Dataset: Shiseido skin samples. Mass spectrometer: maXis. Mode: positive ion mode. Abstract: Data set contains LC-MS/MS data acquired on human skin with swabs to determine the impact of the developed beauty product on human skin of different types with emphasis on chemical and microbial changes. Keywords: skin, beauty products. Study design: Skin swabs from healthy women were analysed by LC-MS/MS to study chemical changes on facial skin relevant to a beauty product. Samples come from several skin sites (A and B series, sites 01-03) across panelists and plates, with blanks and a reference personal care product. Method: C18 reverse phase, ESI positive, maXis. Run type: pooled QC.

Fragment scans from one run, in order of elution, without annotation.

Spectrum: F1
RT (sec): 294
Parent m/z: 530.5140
m/z	intensidade
208.951	33
248.996	41
404.313	40
419.836	35
434.847	36
498.490	38
500.818	39
507.506	100
510.488	46
519.005	38

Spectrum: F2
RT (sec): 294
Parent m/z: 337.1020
m/z	intensidade
87.044	43
147.098	29
197.044	25
268.974	32
292.891	18
318.384	33
331.143	26
335.117	83
335.247	54
337.107	100

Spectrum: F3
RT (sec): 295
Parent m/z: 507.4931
m/z	intensidade
191.023	37
325.338	36
336.904	51
345.867	39
382.854	38
395.479	44
407.865	33
412.818	38
487.019	32
507.499	100

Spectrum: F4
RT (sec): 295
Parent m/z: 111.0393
m/z	intensidade
79.019	30
84.984	31
87.005	100
88.024	99
97.029	27
97.047	23
98.007	37
100.031	32
109.042	26

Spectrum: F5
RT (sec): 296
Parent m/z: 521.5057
m/z	intensidade
114.971	24
171.011	23
395.978	25
460.516	22
498.490	46
498.991	29
506.816	43
507.501	100
507.995	39
516.498	34

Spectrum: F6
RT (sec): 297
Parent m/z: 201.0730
m/z	intensidade
122.948	7
193.947	15
201.074	100

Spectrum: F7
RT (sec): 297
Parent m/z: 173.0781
m/z	intensidade
115.969	10
148.049	4
154.060	6
165.127	7
167.994	9
173.080	100

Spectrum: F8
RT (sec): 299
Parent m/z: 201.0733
m/z	intensidade
116.002	9
129.993	13
131.000	10
151.149	17
162.920	15
174.147	10
174.984	10
201.074	100

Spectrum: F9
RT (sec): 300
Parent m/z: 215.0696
m/z	intensidade
177.046	13
184.111	34
190.049	12
196.107	12
204.065	48
206.065	18
212.106	51
213.071	17
213.109	16
215.069	100

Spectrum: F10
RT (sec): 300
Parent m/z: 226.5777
m/z	intensidade
86.106	4
184.112	28
190.048	11
200.050	5
204.065	7
206.066	4
212.107	20
214.047	5
215.017	5
215.069	100

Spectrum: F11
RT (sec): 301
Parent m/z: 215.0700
m/z	intensidade
184.112	27
190.048	14
191.047	10
197.064	10
199.860	7
204.063	20
206.061	10
211.804	7
212.107	25
215.070	100

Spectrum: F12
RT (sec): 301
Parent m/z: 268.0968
m/z	intensidade
184.115	19
212.107	12
212.915	3
213.107	3
248.941	2
251.964	1
259.934	2
268.096	100

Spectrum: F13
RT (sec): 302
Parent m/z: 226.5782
m/z	intensidade
84.994	7
99.118	6
173.014	6
178.918	7
184.113	8
186.052	6
206.065	24
211.088	6
212.103	6
215.070	100

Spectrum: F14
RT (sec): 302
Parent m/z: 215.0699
m/z	intensidade
131.933	33
155.028	28
168.081	30
174.968	32
182.102	23
192.982	53
194.947	33
206.067	58
213.111	27
215.066	100

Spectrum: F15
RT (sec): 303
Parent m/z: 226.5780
m/z	intensidade
90.977	44
167.116	35
170.960	44
184.119	64
189.019	43
207.100	31
208.101	16
214.070	49
215.066	100
224.078	55

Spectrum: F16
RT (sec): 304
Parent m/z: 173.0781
m/z	intensidade
100.085	11
121.999	17
132.969	3
149.936	8
149.986	12
167.954	2
173.080	100

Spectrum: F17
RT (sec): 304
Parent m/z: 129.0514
m/z	intensidade
92.939	18
106.495	53
129.051	100

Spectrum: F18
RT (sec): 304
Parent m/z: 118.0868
m/z	intensidade
106.498	16
118.085	100

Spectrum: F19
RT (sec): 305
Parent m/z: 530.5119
m/z	intensidade
319.945	53
336.131	48
407.877	85
498.505	100
499.515	50
499.586	45
507.499	72
511.013	60
518.990	46
519.508	44

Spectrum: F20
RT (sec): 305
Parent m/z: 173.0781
m/z	intensidade
133.984	2
142.987	14
153.975	11
154.985	8
157.010	11
173.081	100

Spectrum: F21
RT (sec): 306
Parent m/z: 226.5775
m/z	intensidade
125.058	92
133.084	100
181.947	9
206.978	68
209.222	79
215.073	84
215.120	25

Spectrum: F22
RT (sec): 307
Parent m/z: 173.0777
m/z	intensidade
133.976	3
138.948	8
142.983	14
149.937	9
154.102	15
173.079	100

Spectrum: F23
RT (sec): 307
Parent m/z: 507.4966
m/z	intensidade
206.997	21
318.967	19
335.838	23
368.868	19
370.364	21
452.817	22
470.784	19
480.536	44
498.491	49
507.499	100

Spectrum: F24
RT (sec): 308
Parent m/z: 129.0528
m/z	intensidade
110.948	31
129.053	100

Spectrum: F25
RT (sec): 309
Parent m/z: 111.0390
m/z	intensidade
79.016	12
88.022	100
97.030	29
100.034	8

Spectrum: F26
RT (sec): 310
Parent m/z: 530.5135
m/z	intensidade
236.964	68
254.876	52
305.847	49
379.070	56
389.760	49
395.487	50
484.934	49
498.492	100
507.504	84
508.004	48

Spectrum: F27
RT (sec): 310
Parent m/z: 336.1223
m/z	intensidade
170.865	71
282.900	99
289.133	51
298.848	44
299.905	55
305.922	79
307.141	38
308.958	67
319.281	36
334.115	100

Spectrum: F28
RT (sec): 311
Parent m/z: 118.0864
m/z	intensidade
118.034	15
118.086	100

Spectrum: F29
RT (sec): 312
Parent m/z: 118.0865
m/z	intensidade
116.006	15
118.087	100

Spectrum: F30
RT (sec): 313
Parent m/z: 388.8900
m/z	intensidade
274.342	38
310.927	40
314.877	36
316.826	33
317.854	45
321.996	38
330.894	34
370.880	43
387.232	46
388.888	100

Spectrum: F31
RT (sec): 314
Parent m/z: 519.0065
m/z	intensidade
289.936	10
352.843	11
431.063	11
451.498	10
487.754	10
497.486	12
498.489	32
498.984	14
507.502	100
508.511	10

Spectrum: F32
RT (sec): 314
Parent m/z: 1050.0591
m/z	intensidade
129.053	100
129.092	30
508.793	19
650.718	16
774.139	12
860.054	17
893.124	12
937.268	14
944.968	12
1028.909	12

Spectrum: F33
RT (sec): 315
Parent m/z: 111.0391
m/z	intensidade
74.929	23
88.023	82
90.947	23
91.029	56
97.031	39
97.902	41
99.012	100

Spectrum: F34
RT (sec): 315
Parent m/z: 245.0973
m/z	intensidade
172.130	16
197.019	4
226.015	11
245.100	100

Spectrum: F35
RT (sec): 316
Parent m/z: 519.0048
m/z	intensidade
239.960	13
247.950	14
389.889	13
498.490	46
498.597	20
499.498	14
505.277	14
507.499	100
508.006	16
516.497	27

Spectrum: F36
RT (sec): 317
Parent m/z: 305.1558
m/z	intensidade
165.164	11
206.887	14
219.105	13
239.934	4
277.120	3
283.155	8
289.268	12
303.158	16
305.155	100

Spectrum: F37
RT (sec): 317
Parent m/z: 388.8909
m/z	intensidade
274.889	66
290.901	92
314.848	70
323.239	79
325.335	79
333.939	100
339.018	83
350.862	67
370.878	96
387.268	69

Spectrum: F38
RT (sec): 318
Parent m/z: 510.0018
m/z	intensidade
229.922	30
306.886	28
368.275	36
383.433	28
398.794	33
438.280	36
453.512	36
498.677	26
506.807	33
507.499	100

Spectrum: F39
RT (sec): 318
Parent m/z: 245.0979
m/z	intensidade
124.083	6
193.195	12
204.191	2
239.928	10
243.116	10
245.100	100

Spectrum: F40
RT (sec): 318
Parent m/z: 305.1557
m/z	intensidade
192.082	10
195.108	9
263.130	7
288.936	14
289.051	12
303.292	10
305.152	100

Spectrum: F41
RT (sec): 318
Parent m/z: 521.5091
m/z	intensidade
171.023	20
176.056	25
256.968	29
281.247	20
349.884	22
395.480	26
395.992	24
418.318	25
498.492	38
507.501	100

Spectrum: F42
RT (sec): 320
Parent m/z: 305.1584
m/z	intensidade
115.074	13
207.139	8
245.181	7
272.881	7
282.933	8
285.283	11
303.318	2
305.158	100

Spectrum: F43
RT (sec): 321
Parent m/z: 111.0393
m/z	intensidade
79.018	61
90.528	71
97.031	34
99.529	100
107.515	36
108.536	8

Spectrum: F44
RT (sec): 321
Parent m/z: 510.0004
m/z	intensidade
238.955	24
357.862	24
358.809	29
395.000	29
437.310	25
469.335	39
498.497	100
507.500	77
507.998	38
508.475	24

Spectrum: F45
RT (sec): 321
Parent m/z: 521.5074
m/z	intensidade
162.053	53
339.943	53
406.894	53
498.494	74
507.492	100
508.006	49
509.517	66
510.526	56
517.033	60
519.500	51

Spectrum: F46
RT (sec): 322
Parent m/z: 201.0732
m/z	intensidade
146.103	10
159.968	6
182.971	8
201.075	100

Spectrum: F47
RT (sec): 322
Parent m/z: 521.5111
m/z	intensidade
283.166	26
284.845	27
319.930	37
342.927	35
442.475	33
443.491	29
498.498	93
507.491	100
508.003	45
516.521	38

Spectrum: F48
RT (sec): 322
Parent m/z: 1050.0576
m/z	intensidade
129.053	100
129.111	7
130.055	7
410.813	8
553.041	7
676.208	14
788.126	10
902.630	10
954.933	9
958.594	11

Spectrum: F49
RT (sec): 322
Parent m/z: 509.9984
m/z	intensidade
229.920	17
248.913	20
298.864	17
339.940	32
388.474	16
472.483	16
472.824	16
498.494	52
507.496	100
507.995	35

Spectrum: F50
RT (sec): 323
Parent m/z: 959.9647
m/z	intensidade
309.181	10
715.698	15
808.657	15
851.605	11
908.527	11
940.974	10
949.998	10
956.946	14
957.997	21
959.960	100

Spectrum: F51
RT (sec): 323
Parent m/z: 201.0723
m/z	intensidade
161.016	17
161.102	9
182.986	15
184.133	11
201.072	100

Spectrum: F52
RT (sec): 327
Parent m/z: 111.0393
m/z	intensidade
87.002	100
88.006	13
88.026	94
100.034	57

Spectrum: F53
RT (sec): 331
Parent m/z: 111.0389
m/z	intensidade
79.022	100
92.947	64
97.031	78
99.014	22
109.036	98

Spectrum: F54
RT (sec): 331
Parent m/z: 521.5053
m/z	intensidade
322.854	30
339.870	40
349.903	34
401.941	30
412.117	28
417.833	29
456.824	29
507.492	100
516.499	53
519.004	49

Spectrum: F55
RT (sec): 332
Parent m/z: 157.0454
m/z	intensidade
98.020	87
102.970	100

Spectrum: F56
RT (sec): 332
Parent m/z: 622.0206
m/z	intensidade
360.884	35
392.296	28
393.964	27
474.781	24
488.810	25
498.813	20
507.821	24
509.355	21
600.443	28
622.022	100

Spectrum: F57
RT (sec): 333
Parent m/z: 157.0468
m/z	intensidade
84.951	23
97.958	34
141.136	6
145.989	39
150.013	31
157.046	100

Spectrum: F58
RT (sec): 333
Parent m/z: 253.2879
m/z	intensidade
95.083	5
197.121	34
203.922	33
216.921	49
234.955	100
237.133	22
239.949	29
249.164	23

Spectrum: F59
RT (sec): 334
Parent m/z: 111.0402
m/z	intensidade
88.025	45
97.029	100
100.054	7
103.985	6
109.038	54

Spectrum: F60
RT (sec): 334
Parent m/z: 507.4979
m/z	intensidade
168.975	18
212.057	17
333.845	25
361.811	32
368.865	18
442.482	23
482.827	21
498.498	41
504.820	19
507.500	100

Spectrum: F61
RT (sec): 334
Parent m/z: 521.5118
m/z	intensidade
368.876	12
368.985	13
399.815	15
401.788	12
451.990	15
454.934	14
498.494	32
498.793	17
507.493	100
516.519	16

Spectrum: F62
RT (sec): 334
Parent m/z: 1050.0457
m/z	intensidade
129.052	100
321.132	9
656.826	12
685.081	6
718.171	7
719.333	15
822.601	6
872.103	6
955.018	10
1031.986	7

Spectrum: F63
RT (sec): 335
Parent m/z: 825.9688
m/z	intensidade
351.960	23
487.800	26
504.750	25
572.730	25
607.398	23
634.734	19
730.817	22
732.698	21
749.702	19
825.957	100

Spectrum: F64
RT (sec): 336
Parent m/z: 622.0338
m/z	intensidade
283.215	61
353.824	100
455.284	72
464.784	63
475.985	53
478.001	60
525.202	65
535.777	54
582.358	63
599.036	72

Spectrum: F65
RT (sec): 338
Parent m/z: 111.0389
m/z	intensidade
74.929	39
88.020	47
92.943	100
109.036	64

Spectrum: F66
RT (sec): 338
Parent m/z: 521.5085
m/z	intensidade
123.010	19
373.803	24
414.874	23
418.220	22
435.836	19
498.462	18
498.502	21
498.989	19
507.493	100
507.996	39

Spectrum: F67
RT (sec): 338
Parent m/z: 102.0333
m/z	intensidade
79.019	39
90.525	28
97.028	60
99.531	100
100.032	37

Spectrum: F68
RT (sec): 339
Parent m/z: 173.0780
m/z	intensidade
124.976	13
131.946	3
136.945	14
156.961	9
163.966	11
167.949	9
173.080	100

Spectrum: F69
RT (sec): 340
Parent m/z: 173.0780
m/z	intensidade
115.014	10
131.956	14
133.925	11
142.981	4
163.959	12
173.079	100

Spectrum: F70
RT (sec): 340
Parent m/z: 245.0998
m/z	intensidade
204.936	5
245.100	100

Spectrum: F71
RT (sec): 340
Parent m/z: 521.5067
m/z	intensidade
411.953	23
451.985	19
480.483	30
498.498	25
498.995	28
507.496	100
507.997	56
517.005	37
519.004	18
519.500	18

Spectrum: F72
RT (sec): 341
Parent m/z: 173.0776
m/z	intensidade
78.840	3
115.997	4
173.075	100

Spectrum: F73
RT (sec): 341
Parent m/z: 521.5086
m/z	intensidade
96.016	25
150.963	24
247.979	25
281.899	24
338.871	23
342.829	23
498.496	32
507.501	100
511.019	28
516.499	30

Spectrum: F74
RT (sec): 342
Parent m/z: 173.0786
m/z	intensidade
131.927	15
148.049	9
149.936	9
173.079	100

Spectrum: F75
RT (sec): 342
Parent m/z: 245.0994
m/z	intensidade
216.913	31
245.096	100

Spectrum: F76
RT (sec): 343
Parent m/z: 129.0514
m/z	intensidade
110.949	24
115.501	32
129.051	100

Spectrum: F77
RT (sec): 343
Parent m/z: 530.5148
m/z	intensidade
271.924	33
320.922	39
396.851	44
413.932	33
430.746	48
493.134	37
493.308	34
496.488	34
507.486	76
519.502	100

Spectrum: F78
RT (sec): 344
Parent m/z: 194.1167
m/z	intensidade
89.060	8
151.099	29
158.970	18
165.067	32
172.979	14
174.969	100
176.979	68
191.137	29
194.115	57

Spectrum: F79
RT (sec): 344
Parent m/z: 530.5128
m/z	intensidade
297.894	30
337.896	32
424.495	35
425.807	38
453.956	33
467.346	37
499.506	33
505.331	29
507.498	100
516.495	31

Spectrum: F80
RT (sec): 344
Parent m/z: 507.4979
m/z	intensidade
256.973	88
285.012	85
332.048	86
360.373	97
391.344	82
457.868	91
460.009	78
498.501	83
498.988	86
499.025	100

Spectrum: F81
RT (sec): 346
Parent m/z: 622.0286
m/z	intensidade
341.851	17
440.349	15
480.816	18
487.810	24
498.824	22
515.970	17
534.306	15
594.249	15
612.927	21
622.034	100

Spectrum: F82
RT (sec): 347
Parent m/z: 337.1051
m/z	intensidade
98.062	25
116.964	29
120.979	13
277.217	20
281.213	27
283.858	31
315.179	27
316.077	21
331.229	28
337.103	100

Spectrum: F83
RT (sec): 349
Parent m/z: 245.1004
m/z	intensidade
186.999	12
215.020	12
245.100	100

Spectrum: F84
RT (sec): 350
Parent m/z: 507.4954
m/z	intensidade
95.020	40
228.910	37
247.868	55
297.239	38
373.310	42
409.995	42
441.481	41
451.498	44
498.498	100
507.493	68

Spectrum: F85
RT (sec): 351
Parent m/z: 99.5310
m/z	intensidade
88.022	35
90.524	22
99.532	100

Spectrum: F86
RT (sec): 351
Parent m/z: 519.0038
m/z	intensidade
248.917	17
321.923	22
361.823	19
375.859	21
463.478	17
480.300	23
498.484	22
503.744	16
507.497	100
517.013	20

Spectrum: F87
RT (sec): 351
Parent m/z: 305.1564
m/z	intensidade
147.118	7
207.053	6
212.923	8
263.061	7
267.084	6
297.067	8
299.220	4
303.032	6
303.146	6
305.159	100

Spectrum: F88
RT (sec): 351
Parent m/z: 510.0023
m/z	intensidade
171.012	27
223.924	20
348.967	18
398.343	20
433.951	19
454.338	19
498.494	59
507.497	100
507.546	25
507.983	22

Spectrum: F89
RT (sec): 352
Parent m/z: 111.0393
m/z	intensidade
79.016	72
87.001	13
88.028	98
91.029	100
96.006	19
99.012	63
100.040	65
108.958	56

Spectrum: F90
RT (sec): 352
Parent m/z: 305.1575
m/z	intensidade
107.072	7
197.184	6
219.086	5
249.065	6
279.930	6
284.914	15
286.154	12
289.043	5
303.180	8
305.156	100

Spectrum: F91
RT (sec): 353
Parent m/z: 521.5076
m/z	intensidade
247.936	13
250.910	14
290.868	14
330.954	14
372.796	19
428.840	14
498.488	36
498.998	24
507.494	100
517.517	14

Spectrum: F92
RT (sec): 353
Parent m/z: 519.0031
m/z	intensidade
234.899	20
342.918	20
351.776	26
451.476	18
480.479	20
498.491	100
501.061	19
507.495	88
508.031	19
508.498	26

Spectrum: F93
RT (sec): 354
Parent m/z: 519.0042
m/z	intensidade
316.813	38
329.970	29
388.352	36
388.467	38
414.785	32
490.770	33
498.499	45
507.498	100
507.993	74
510.492	32

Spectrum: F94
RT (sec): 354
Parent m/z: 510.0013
m/z	intensidade
336.874	38
395.978	37
446.754	43
451.500	44
462.848	50
494.085	42
499.002	44
506.815	48
507.496	100
508.001	38

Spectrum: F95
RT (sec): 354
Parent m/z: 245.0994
m/z	intensidade
113.096	4
221.041	9
223.043	9
231.999	12
245.102	100

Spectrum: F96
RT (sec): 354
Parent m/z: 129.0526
m/z	intensidade
75.944	18
94.941	12
129.053	100

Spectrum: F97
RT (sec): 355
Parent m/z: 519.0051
m/z	intensidade
186.980	30
249.004	32
320.908	46
362.854	47
389.898	32
432.932	31
451.495	37
498.487	68
501.356	37
507.502	100

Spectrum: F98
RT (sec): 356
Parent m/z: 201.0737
m/z	intensidade
123.047	11
143.977	11
159.965	8
166.972	7
177.965	10
179.976	6
183.026	15
187.967	9
201.071	100

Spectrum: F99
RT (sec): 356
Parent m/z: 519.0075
m/z	intensidade
185.948	18
276.856	21
319.934	18
320.873	18
451.982	18
465.822	23
473.337	34
498.498	22
507.498	100
508.000	41

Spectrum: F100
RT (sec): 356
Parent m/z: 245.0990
m/z	intensidade
166.997	83
194.908	56
222.945	100
232.938	12
243.085	34

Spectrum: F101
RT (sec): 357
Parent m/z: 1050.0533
m/z	intensidade
129.051	100
130.057	12
131.017	6
131.059	13
897.114	11
943.972	9
949.392	7
971.566	10
978.486	6
979.814	8

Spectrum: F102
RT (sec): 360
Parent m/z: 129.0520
m/z	intensidade
115.500	46
129.051	100

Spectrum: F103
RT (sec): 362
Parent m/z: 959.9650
m/z	intensidade
568.000	15
687.076	15
716.162	25
765.918	18
784.663	14
833.015	14
853.678	14
897.604	19
920.097	14
959.971	100

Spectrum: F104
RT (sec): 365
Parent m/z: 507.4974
m/z	intensidade
250.910	19
332.396	22
334.382	18
343.844	18
377.397	25
440.809	20
460.494	18
498.490	18
502.200	23
507.494	100

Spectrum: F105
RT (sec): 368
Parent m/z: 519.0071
m/z	intensidade
175.976	18
365.857	22
431.966	16
454.847	17
498.485	68
499.016	22
507.499	100
511.018	21
516.492	18
517.004	16

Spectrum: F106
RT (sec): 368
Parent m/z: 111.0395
m/z	intensidade
87.926	99
88.020	22
90.899	32
92.939	48
96.007	64
99.013	100
100.031	77
111.041	82

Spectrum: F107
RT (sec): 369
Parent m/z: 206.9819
m/z	intensidade
166.057	3
170.954	14
206.978	100

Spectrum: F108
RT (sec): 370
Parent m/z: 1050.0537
m/z	intensidade
129.050	100
130.055	15
490.007	14
529.791	15
563.754	15
794.141	13
831.651	13
916.663	20
920.174	25
944.015	12

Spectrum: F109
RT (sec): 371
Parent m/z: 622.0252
m/z	intensidade
274.883	22
421.338	20
429.808	19
450.816	21
469.317	24
499.805	27
596.245	19
602.589	21
619.055	22
622.033	100

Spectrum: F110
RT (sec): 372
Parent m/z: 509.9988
m/z	intensidade
245.946	18
367.866	16
389.976	18
407.896	16
425.863	16
432.714	26
480.483	34
489.478	19
498.492	58
507.491	100

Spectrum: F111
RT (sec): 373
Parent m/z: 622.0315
m/z	intensidade
265.140	23
387.841	34
414.755	20
419.832	21
480.300	18
516.801	18
519.753	26
550.793	28
561.790	27
622.031	100

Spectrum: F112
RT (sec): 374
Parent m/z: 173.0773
m/z	intensidade
135.965	3
167.960	14
173.077	100

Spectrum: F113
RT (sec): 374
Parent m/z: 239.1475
m/z	intensidade
89.059	31
111.113	42
133.083	5
175.977	40
177.110	38
195.031	27
239.147	100

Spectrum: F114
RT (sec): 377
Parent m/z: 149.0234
m/z	intensidade
121.963	2
149.024	100

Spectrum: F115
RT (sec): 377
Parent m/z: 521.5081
m/z	intensidade
112.995	26
217.890	25
250.911	25
347.116	33
404.395	28
455.019	27
494.936	30
498.489	32
507.502	100
507.997	37

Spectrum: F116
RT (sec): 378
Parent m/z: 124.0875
m/z	intensidade
124.018	27
124.037	37
124.087	100

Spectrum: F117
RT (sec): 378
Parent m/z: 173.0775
m/z	intensidade
119.090	19
131.926	16
155.987	18
173.080	100

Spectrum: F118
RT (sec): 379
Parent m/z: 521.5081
m/z	intensidade
248.917	22
255.968	33
292.893	32
330.966	24
340.918	32
363.812	40
391.842	22
391.937	22
507.497	100
516.487	31
